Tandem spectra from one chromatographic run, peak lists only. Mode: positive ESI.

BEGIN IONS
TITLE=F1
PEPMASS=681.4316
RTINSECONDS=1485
647.4391 100
647.9407 73
648.4417 34
648.9431 10
END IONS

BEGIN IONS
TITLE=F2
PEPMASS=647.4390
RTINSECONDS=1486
307.2617 1
309.2786 1
647.4388 100
END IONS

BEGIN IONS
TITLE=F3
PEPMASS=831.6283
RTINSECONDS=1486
831.6276 100
END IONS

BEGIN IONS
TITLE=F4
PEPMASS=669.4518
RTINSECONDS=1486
309.2781 1
603.4117 1
634.4312 2
634.9341 2
635.4327 1
666.9532 1
669.4517 100
END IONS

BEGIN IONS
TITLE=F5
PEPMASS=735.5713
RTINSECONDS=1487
634.4307 2
634.9300 3
647.4400 12
647.9411 11
648.4429 4
669.4520 9
669.9536 7
670.4570 2
735.5709 100
END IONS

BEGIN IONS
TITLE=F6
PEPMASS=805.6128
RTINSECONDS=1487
647.4416 11
647.9390 9
648.4413 5
669.4548 7
669.9523 6
670.4547 3
805.6127 100
END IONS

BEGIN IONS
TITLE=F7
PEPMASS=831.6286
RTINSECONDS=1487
831.6273 100
END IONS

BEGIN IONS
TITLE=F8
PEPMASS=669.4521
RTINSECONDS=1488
307.2612 1
309.2779 1
634.4319 1
666.9578 1
669.4519 100
END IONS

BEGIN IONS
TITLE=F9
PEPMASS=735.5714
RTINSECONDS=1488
647.4385 6
647.9405 4
648.4392 2
665.4470 2
665.9525 2
669.4516 18
669.9530 11
670.4567 5
670.9578 1
735.5709 100
END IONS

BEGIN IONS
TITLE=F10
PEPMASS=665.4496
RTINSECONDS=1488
67.0545 1
255.2322 3
307.2625 9
308.2659 2
309.2777 12
310.2801 3
634.4322 1
663.4586 2
665.4495 100
END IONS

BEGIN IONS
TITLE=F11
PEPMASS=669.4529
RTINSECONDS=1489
307.2631 1
309.2781 2
310.2822 1
666.9547 1
669.4521 100
END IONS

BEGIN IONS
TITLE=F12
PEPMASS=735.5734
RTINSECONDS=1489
647.4399 4
647.9415 2
665.4508 3
665.9495 4
669.4523 49
669.9534 34
670.4551 14
670.9578 3
735.5715 100
END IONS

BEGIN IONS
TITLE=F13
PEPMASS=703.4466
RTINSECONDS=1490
669.4517 100
669.9537 84
670.4551 33
670.9572 9
END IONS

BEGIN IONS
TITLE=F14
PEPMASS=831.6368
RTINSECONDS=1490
831.6290 100
END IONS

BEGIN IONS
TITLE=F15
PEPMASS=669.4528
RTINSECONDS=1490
307.2622 2
309.2774 2
310.2814 1
666.9543 1
669.4521 100
END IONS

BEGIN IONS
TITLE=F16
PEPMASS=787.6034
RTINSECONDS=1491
669.4529 5
669.9524 3
787.6016 100
END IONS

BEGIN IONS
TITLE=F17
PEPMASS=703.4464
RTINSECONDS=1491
669.4534 100
669.9547 82
670.4574 33
670.9570 10
671.4602 3
END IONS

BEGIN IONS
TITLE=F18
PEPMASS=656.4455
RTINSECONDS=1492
283.2631 2
653.9464 1
654.4471 7
656.4441 100
END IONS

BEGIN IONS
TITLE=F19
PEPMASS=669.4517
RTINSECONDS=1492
307.2628 2
309.2777 2
310.2816 1
669.4525 100
END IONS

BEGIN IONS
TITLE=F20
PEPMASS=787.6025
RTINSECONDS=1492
669.4521 2
669.9545 1
787.6030 100
END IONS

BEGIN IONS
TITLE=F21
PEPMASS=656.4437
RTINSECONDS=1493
283.2625 2
653.9444 2
654.4483 7
656.4449 100
END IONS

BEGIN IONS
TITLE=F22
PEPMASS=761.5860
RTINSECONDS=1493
691.4649 3
691.9644 3
761.5876 100
END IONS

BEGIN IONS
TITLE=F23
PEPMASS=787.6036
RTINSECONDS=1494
669.4520 1
787.6040 100
END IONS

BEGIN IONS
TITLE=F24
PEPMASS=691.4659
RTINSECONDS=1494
307.2621 1
309.2786 1
656.4449 2
656.9458 1
657.4485 1
691.4653 100
END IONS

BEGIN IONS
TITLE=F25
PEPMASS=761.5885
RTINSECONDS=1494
691.4666 7
691.9655 8
692.4691 3
761.5869 100
END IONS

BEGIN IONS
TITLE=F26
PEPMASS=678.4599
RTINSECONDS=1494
647.4397 7
647.9393 5
676.4608 24
678.4571 100
END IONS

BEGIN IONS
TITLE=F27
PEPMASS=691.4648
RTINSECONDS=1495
307.2629 1
309.2781 2
691.4659 100
END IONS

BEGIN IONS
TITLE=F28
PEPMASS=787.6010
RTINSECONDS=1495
787.6025 100
END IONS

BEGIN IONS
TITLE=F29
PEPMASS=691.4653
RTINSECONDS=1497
307.2631 2
309.2779 2
310.2818 1
688.9678 1
691.4648 100
END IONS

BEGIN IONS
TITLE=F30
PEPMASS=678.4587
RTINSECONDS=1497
283.2622 3
676.4597 11
678.4576 100
END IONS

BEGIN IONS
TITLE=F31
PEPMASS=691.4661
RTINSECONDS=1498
307.2618 2
308.2657 1
309.2782 3
310.2816 1
688.9683 1
691.4655 100
END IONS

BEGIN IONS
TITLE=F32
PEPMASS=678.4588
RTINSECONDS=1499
676.4587 4
678.4585 100
END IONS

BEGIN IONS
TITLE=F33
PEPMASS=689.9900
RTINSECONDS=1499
69.0695 4
81.0695 7
95.0859 5
109.1005 4
265.2527 3
271.1509 4
307.2628 40
308.2661 9
309.2781 45
310.2814 10
687.4623 94
687.9647 100
688.4658 55
END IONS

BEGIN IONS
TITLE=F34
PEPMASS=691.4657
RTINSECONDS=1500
307.2627 1
309.2784 2
310.2813 1
688.9683 1
691.4656 100
END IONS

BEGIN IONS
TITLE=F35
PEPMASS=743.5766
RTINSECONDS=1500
691.4672 5
691.9711 6
743.5763 100
END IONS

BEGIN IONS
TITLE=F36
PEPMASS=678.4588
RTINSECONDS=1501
676.4617 2
678.4587 100
END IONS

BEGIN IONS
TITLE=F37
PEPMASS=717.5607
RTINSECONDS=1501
714.9843 8
715.4800 5
717.5601 100
END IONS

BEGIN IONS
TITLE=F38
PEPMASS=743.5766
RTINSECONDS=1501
691.4654 3
691.9661 3
692.4685 1
743.5769 100
END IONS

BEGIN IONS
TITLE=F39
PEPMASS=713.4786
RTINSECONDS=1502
307.2618 1
309.2787 2
678.4582 1
713.4785 100
END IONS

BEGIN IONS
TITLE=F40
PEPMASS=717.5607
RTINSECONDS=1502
714.9818 29
715.4841 8
717.5608 100
END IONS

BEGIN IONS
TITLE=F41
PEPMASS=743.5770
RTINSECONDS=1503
691.4634 1
713.4788 2
743.5765 100
END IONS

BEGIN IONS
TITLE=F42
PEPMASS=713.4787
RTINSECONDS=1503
307.2628 1
309.2784 2
310.2815 1
713.4789 100
END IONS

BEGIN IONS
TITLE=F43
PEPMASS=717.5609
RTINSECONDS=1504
714.4759 3
714.9850 56
715.4852 20
715.9879 7
717.5616 100
END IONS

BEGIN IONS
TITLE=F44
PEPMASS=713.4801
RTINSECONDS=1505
307.2631 2
308.2668 1
309.2787 3
310.2815 1
713.4791 100
END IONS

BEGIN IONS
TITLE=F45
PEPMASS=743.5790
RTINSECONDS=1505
713.4797 5
713.9802 1
743.5774 100
END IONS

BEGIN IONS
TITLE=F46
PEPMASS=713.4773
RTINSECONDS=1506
307.2621 2
308.2662 1
309.2787 3
310.2819 1
713.4786 100
END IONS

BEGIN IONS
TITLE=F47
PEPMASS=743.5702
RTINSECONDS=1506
691.4690 1
709.4769 1
709.9771 1
713.4786 11
713.9786 3
743.5765 100
END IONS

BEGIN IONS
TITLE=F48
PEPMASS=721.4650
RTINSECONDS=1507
691.4658 4
721.4658 100
END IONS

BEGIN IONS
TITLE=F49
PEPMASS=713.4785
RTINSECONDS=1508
307.2629 2
308.2668 1
309.2780 3
310.2812 1
710.9855 1
713.4789 100
END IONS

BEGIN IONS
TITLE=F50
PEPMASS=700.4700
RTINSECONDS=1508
283.2633 3
698.4749 2
700.4709 100
END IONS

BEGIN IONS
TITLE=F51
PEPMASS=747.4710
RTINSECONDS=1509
713.4791 100
713.9813 80
714.4835 39
714.9842 12
715.4848 3
744.5853 4
745.5849 9
END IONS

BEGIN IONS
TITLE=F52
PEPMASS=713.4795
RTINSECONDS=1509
81.0698 1
307.2630 2
308.2659 1
309.2786 3
310.2811 1
710.9831 1
713.4794 100
END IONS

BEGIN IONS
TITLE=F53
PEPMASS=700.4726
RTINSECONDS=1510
283.2602 2
615.4314 2
664.4355 2
698.4751 2
700.4705 100
END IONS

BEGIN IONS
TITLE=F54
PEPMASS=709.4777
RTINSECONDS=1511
81.0696 2
255.2316 4
265.9623 2
307.2630 9
308.2666 3
309.2784 14
310.2812 4
707.4954 2
709.4765 100
END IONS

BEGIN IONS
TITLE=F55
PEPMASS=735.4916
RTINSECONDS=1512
307.2621 2
309.2785 4
700.4703 2
700.9739 4
735.4912 100
END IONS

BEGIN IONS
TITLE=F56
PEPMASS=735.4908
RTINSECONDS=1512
307.2634 2
309.2782 2
700.4662 1
700.9733 1
735.4915 100
END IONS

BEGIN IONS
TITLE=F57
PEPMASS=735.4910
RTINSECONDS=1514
307.2626 2
309.2777 3
310.2817 1
733.0172 1
733.5168 1
735.4917 100
END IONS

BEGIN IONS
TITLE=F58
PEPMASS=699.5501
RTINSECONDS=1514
226.9511 3
664.4338 4
664.9366 2
696.9679 5
697.4717 3
697.9741 2
699.5510 100
END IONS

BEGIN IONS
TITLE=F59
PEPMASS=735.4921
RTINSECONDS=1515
307.2628 2
308.2650 1
309.2784 3
310.2812 1
735.4916 100
END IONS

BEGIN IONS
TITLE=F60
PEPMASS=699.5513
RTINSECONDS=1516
664.4374 2
664.9344 2
696.9722 2
699.5505 100
END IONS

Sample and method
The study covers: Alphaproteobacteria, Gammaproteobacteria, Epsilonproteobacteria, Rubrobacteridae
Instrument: maXis
Preparation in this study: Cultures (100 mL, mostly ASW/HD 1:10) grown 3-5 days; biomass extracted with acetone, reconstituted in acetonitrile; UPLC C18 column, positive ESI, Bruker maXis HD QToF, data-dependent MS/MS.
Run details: material: bacterial cells; extract: acetone extract of biomass; method: C18 reversed phase, positive ESI, maXis QToF
Dataset: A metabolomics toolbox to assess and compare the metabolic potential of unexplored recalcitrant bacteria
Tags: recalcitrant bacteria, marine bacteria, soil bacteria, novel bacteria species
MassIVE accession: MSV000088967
